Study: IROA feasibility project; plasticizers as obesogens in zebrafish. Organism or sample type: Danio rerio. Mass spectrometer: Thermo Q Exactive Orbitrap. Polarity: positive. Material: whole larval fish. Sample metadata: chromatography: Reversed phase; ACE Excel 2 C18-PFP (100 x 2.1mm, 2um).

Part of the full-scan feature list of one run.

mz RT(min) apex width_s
281.135 7.90 1.0e5 2
183.101 7.90 7.0e4 6
223.093 7.90 6.0e4 4
255.943 7.90 4.4e4 26
148.048 7.90 3.6e4 2
159.557 7.90 1.8e5 2
89.507 7.90 1.8e5 3
197.100 7.90 1.3e5 2
171.065 7.90 7.1e4 2
323.084 7.90 6.4e4 2
77.999 7.90 5.8e4 5
157.055 7.90 5.2e4 2
108.536 7.90 4.5e4 3
309.130 7.91 6.5e4 2
113.036 7.91 5.7e4 2
177.567 7.91 3.7e4 2
262.201 7.91 1.0e5 2
239.125 7.91 8.8e4 2
221.170 7.91 3.9e4 6
108.518 7.91 3.7e4 4
74.060 7.92 1.7e5 12
99.557 7.92 3.6e4 5
90.507 7.92 6.3e4 3
218.984 7.92 5.4e4 50
83.517 7.93 5.3e4 2
220.116 7.94 1.2e5 2
228.133 7.95 2.2e5 2
90.548 7.95 9.6e4 5
102.060 7.95 6.0e4 8
155.070 7.95 4.4e4 2
173.080 7.95 8.3e4 2
89.507 7.96 1.9e5 3
127.075 7.96 7.0e4 5
73.532 7.96 5.4e4 1
225.109 7.97 5.3e4 2
123.049 7.97 9.0e4 1
309.130 7.98 6.3e4 2
267.120 7.98 2.3e5 2
90.503 7.98 9.5e4 5
245.137 7.98 4.3e4 2
446.258 7.98 3.7e4 2
337.088 7.98 6.2e4 3
211.094 7.99 4.7e4 3
476.305 8.00 1.2e5 2
90.549 8.00 9.4e4 6
77.999 8.00 5.1e4 2
251.088 8.00 4.4e4 2
102.059 8.02 4.8e4 3
225.073 8.02 4.4e4 3
128.107 8.03 7.2e4 3
86.060 8.03 3.6e4 4
267.120 8.03 2.4e5 2
227.128 8.03 1.3e5 2
271.114 8.03 8.9e4 3
77.999 8.03 4.7e4 3
114.073 8.04 1.8e5 76
177.100 8.04 1.6e5 2
167.033 8.04 1.1e5 3
144.021 8.04 9.0e4 3
200.175 8.04 6.8e4 2
262.165 8.04 5.2e4 3
283.093 8.04 5.0e4 2
182.107 8.04 8.1e4 4
144.992 8.04 6.4e4 50
99.044 8.04 4.9e4 3
234.133 8.04 4.3e4 3
229.146 8.05 1.7e5 2
197.078 8.05 1.6e5 3
212.119 8.05 4.3e4 2
157.085 8.05 6.0e4 2
239.088 8.06 1.1e5 2
89.507 8.06 2.1e5 4
90.507 8.06 7.3e4 5
83.517 8.06 6.5e4 10
185.080 8.07 6.1e4 3
77.999 8.08 5.3e4 3
309.130 8.08 8.9e4 4
70.514 8.09 5.0e4 6
253.140 8.10 8.5e4 2
166.117 8.10 5.5e4 2
89.507 8.10 1.9e5 3
271.115 8.10 1.6e5 2
269.135 8.10 1.3e5 3
90.550 8.10 8.4e4 3
109.101 8.10 6.1e4 6
102.062 8.10 5.4e4 3
90.507 8.10 4.9e4 2
287.088 8.10 4.3e4 2
81.014 8.10 4.2e4 15
520.332 8.11 8.1e4 2
253.104 8.11 6.0e4 2
76.030 8.11 5.3e4 1
74.060 8.12 2.0e5 6
75.030 8.12 7.4e4 1
111.522 8.12 6.0e4 14
155.070 8.12 4.5e4 2
173.081 8.12 8.8e4 2
174.570 8.12 9.6e4 3
172.106 8.12 8.9e4 2
127.111 8.12 7.8e4 6
147.100 8.12 7.7e4 1
341.157 8.12 5.3e4 6
304.067 8.12 4.6e4 2
285.131 8.12 4.2e4 2
76.039 8.12 4.0e4 41
145.085 8.12 3.8e4 2
76.030 8.13 1.9e5 2
176.126 8.13 1.6e5 2
226.127 8.13 1.4e5 2
297.129 8.13 1.1e5 3
75.030 8.13 1.0e5 1
183.575 8.13 8.2e4 2
170.561 8.13 5.9e4 2
144.081 8.13 5.5e4 2
83.517 8.13 5.2e4 1
172.067 8.13 4.7e4 2
139.095 8.13 3.9e4 2
195.084 8.13 3.7e4 2
183.141 8.13 3.0e5 2
111.541 8.13 2.5e5 3
174.110 8.13 2.4e5 2
101.527 8.13 2.2e5 5
152.108 8.13 2.2e5 2
230.138 8.13 1.9e5 2
281.135 8.13 1.4e5 2
108.536 8.13 1.4e5 2
171.089 8.13 1.3e5 2
229.129 8.13 1.1e5 1
182.108 8.13 8.2e4 2
163.062 8.13 8.1e4 2
312.085 8.13 6.6e4 2
199.136 8.13 5.7e4 2
152.102 8.13 5.5e4 2
116.071 8.13 4.4e4 50
99.557 8.13 4.3e4 4
180.122 8.13 4.1e4 2
178.106 8.13 3.8e4 2
199.987 8.13 2.4e5 245
345.130 8.13 6.5e4 3
100.529 8.13 6.2e4 3
141.071 8.13 5.3e4 6
100.533 8.13 3.8e4 3
97.029 8.13 3.7e4 3
159.053 8.13 3.7e4 2
244.128 8.13 3.6e4 2
113.036 8.14 7.8e4 3
108.518 8.14 5.1e4 3
99.526 8.14 4.0e4 2
91.542 8.14 3.9e4 3
269.171 8.14 5.1e4 2
114.026 8.14 3.6e4 2
199.095 8.15 3.8e4 5
90.550 8.15 7.4e4 3
234.133 8.15 4.4e4 4
316.211 8.15 4.1e4 2
83.517 8.15 5.7e4 3
330.204 8.16 1.0e5 2
299.089 8.17 6.9e4 2
283.115 8.17 1.9e5 5
119.013 8.18 6.5e4 128
309.130 8.18 9.2e4 2
274.140 8.18 8.8e4 2
266.121 8.18 4.5e4 2
279.156 8.18 3.8e4 5
248.111 8.19 1.5e5 2
83.037 8.19 7.4e4 2
70.514 8.19 4.6e4 11
83.536 8.20 8.1e4 4
83.037 8.20 6.5e4 2
262.165 8.20 5.2e4 2
245.137 8.20 4.7e4 2
283.094 8.20 4.4e4 2
267.120 8.21 2.7e5 2
169.086 8.21 1.9e5 4
234.133 8.21 4.2e4 2
130.509 8.21 5.1e4 49
564.359 8.21 4.7e4 2
73.532 8.22 6.8e4 11
223.093 8.22 4.2e4 2
278.159 8.22 4.0e4 5
201.112 8.23 3.8e4 3
211.094 8.23 1.8e5 2
329.156 8.23 1.3e5 2
341.157 8.23 5.1e4 2
182.160 8.23 4.3e4 2
90.548 8.24 1.0e5 26
269.135 8.24 2.1e5 2
210.109 8.24 6.4e4 2
170.117 8.25 1.9e5 2
188.127 8.25 1.4e5 2
111.522 8.25 6.0e4 22
129.091 8.26 4.4e4 15
253.104 8.26 4.2e4 6
234.132 8.26 5.8e4 2
242.149 8.27 1.4e5 2
178.117 8.27 1.0e5 2
313.162 8.27 1.1e5 3
299.089 8.27 7.8e4 2
90.507 8.27 6.7e4 4
295.114 8.28 1.2e5 2
